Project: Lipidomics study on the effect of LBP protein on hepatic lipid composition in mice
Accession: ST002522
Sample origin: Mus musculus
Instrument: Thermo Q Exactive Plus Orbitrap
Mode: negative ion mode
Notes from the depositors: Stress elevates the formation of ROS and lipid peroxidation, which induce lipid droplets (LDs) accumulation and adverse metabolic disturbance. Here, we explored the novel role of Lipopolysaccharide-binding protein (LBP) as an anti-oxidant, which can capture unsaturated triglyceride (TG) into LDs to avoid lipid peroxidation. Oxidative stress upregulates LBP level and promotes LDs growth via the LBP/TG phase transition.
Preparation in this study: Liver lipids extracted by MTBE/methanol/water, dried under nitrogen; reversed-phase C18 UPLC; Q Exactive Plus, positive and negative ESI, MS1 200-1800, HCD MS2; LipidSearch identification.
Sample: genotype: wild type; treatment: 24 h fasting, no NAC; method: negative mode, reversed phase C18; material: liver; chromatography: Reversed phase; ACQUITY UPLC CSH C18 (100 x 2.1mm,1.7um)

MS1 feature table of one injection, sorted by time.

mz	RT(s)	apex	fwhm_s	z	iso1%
360.221	84	3.0e5	12	-	-
413.164	84	8.8e4	14	-	-
1124.377	84	7.4e4	24	-	-
324.200	84	6.2e4	7	-	-
310.924	84	5.7e4	20	-	-
536.299	85	2.0e5	11	1	34
502.294	85	1.9e5	8	-	-
621.401	85	7.1e4	10	-	-
806.597	85	6.0e4	11	-	-
434.237	87	4.9e5	23	1	29
595.290	87	3.5e5	12	1	32
363.255	87	3.3e5	15	-	-
432.221	87	1.9e5	12	1	31
447.312	87	1.3e5	11	-	-
315.196	87	9.4e4	14	-	-
470.198	87	8.9e4	5	-	-
522.263	88	9.5e5	14	1	37
239.165	88	3.4e5	11	-	-
215.165	88	2.5e5	10	-	-
359.223	88	2.0e5	22	-	-
249.149	88	1.0e5	16	-	-
405.227	88	9.2e4	5	-	-
251.165	90	9.4e5	10	-	-
325.184	90	8.9e5	11	1	22
315.254	90	8.4e5	10	1	23
696.293	90	6.7e5	8	1	34
317.212	90	6.4e5	12	1	21
285.207	90	4.8e5	12	-	-
341.212	90	2.5e5	11	-	-
726.309	90	2.3e5	6	-	-
436.253	90	1.9e5	7	-	-
483.312	90	1.7e5	8	-	-
456.187	90	1.5e5	7	-	-
474.235	90	1.5e5	8	-	-
748.306	90	1.3e5	5	-	-
474.263	91	9.2e5	11	-	-
512.299	91	7.2e5	11	1	29
391.285	91	3.1e5	12	-	-
241.181	91	2.1e5	7	-	-
608.240	92	4.5e5	13	-	-
